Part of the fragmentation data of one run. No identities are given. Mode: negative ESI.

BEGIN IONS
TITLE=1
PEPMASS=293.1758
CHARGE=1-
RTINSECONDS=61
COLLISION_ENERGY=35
71.013 4
136.089 4
177.091 4
192.115 12
193.159 8
205.123 5
220.146 51
221.154 100
236.105 63
249.185 4
293.175 7
END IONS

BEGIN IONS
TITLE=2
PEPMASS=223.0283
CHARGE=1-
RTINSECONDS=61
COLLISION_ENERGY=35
59.014 1
59.967 1
74.990 16
93.001 9
96.960 1
149.009 18
150.988 1
166.063 1
195.139 1
206.996 6
223.028 100
END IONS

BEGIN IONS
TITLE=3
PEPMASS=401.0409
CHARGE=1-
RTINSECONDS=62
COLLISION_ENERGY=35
90.872 3
91.019 3
111.937 3
135.045 4
149.001 4
255.234 5
299.942 3
359.030 4
371.421 4
382.842 3
391.368 4
401.040 100
END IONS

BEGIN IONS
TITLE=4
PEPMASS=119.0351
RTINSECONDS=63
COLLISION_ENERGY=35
59.014 100
END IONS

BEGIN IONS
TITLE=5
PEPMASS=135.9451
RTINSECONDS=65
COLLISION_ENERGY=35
109.942 100
135.945 26
END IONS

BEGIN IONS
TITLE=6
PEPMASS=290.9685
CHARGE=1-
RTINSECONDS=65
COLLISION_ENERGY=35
59.013 8
61.988 100
142.944 6
END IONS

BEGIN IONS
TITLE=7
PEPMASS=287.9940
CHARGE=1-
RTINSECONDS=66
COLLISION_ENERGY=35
59.014 100
60.017 12
61.988 3
143.952 2
144.952 4
203.973 3
204.973 9
228.974 8
END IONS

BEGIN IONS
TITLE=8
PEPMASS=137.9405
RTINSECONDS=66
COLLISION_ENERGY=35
93.034 2
108.021 10
111.937 100
137.940 28
END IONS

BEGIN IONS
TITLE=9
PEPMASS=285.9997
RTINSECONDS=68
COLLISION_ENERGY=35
59.013 100
141.957 7
159.968 2
201.978 12
225.978 9
END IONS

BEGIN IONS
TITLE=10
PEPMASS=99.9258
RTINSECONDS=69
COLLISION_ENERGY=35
59.014 100
72.993 5
99.925 11
END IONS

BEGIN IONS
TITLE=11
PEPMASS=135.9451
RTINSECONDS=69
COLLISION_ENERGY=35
109.942 100
135.945 28
END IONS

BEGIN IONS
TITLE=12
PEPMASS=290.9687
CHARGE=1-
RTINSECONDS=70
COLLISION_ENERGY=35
59.014 8
61.988 100
142.944 8
END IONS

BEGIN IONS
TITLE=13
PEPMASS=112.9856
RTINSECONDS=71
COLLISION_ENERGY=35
68.995 100
112.985 3
END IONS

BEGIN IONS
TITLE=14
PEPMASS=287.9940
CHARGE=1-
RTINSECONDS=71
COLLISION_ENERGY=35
59.013 100
60.017 13
61.988 3
143.951 3
144.952 4
203.972 3
204.973 9
228.974 9
END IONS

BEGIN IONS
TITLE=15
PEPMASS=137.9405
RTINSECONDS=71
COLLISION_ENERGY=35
108.021 2
111.937 100
137.940 28
END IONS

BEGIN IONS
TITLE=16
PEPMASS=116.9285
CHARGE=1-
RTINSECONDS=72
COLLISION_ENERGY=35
59.014 3
90.035 3
100.926 100
101.924 6
END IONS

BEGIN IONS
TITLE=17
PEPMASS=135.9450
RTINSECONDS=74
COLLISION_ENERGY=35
109.942 100
135.944 30
END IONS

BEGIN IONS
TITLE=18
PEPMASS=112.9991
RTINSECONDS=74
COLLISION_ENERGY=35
68.995 100
END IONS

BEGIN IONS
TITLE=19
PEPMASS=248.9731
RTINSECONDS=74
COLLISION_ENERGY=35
59.014 1
61.988 1
178.983 1
248.973 100
END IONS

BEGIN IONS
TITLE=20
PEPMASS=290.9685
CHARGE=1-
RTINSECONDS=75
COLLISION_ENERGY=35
59.014 11
61.988 100
142.944 6
184.954 2
END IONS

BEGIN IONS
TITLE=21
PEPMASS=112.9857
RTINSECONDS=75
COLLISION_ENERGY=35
68.995 100
112.985 3
END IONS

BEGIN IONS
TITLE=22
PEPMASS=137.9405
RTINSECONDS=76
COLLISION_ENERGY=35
108.021 3
111.937 100
137.940 30
END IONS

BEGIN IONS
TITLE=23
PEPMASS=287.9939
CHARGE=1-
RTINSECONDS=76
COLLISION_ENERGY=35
59.014 100
60.017 13
61.988 2
143.952 3
144.952 4
203.973 3
204.973 10
228.974 8
END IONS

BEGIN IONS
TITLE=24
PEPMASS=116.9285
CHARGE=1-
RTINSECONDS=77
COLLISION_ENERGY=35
100.926 100
END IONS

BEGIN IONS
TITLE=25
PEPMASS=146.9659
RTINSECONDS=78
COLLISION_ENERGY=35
61.988 100
END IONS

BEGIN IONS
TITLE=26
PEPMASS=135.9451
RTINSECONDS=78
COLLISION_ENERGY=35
109.942 100
135.945 29
END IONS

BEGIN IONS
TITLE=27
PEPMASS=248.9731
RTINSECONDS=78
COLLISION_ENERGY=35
61.988 1
248.973 100
END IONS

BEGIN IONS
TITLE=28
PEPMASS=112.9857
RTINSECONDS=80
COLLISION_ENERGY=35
68.996 100
112.985 3
END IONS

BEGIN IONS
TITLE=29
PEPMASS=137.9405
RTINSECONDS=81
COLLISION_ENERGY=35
108.021 2
111.937 100
137.940 30
END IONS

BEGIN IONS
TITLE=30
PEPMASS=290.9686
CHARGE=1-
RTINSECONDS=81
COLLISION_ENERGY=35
59.013 12
61.988 100
79.957 3
142.944 8
184.954 3
END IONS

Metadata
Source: Homo sapiens
MS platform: Thermo Orbitrap Fusion Lumos Tribrid
Preparation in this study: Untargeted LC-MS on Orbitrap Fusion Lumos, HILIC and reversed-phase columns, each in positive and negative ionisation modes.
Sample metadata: method: HILIC negative mode; material: pre-infusion CD19 CAR-T cells; clinical group: leukemia; outcome: Long term responders; sample source: CAR-T cells
Study: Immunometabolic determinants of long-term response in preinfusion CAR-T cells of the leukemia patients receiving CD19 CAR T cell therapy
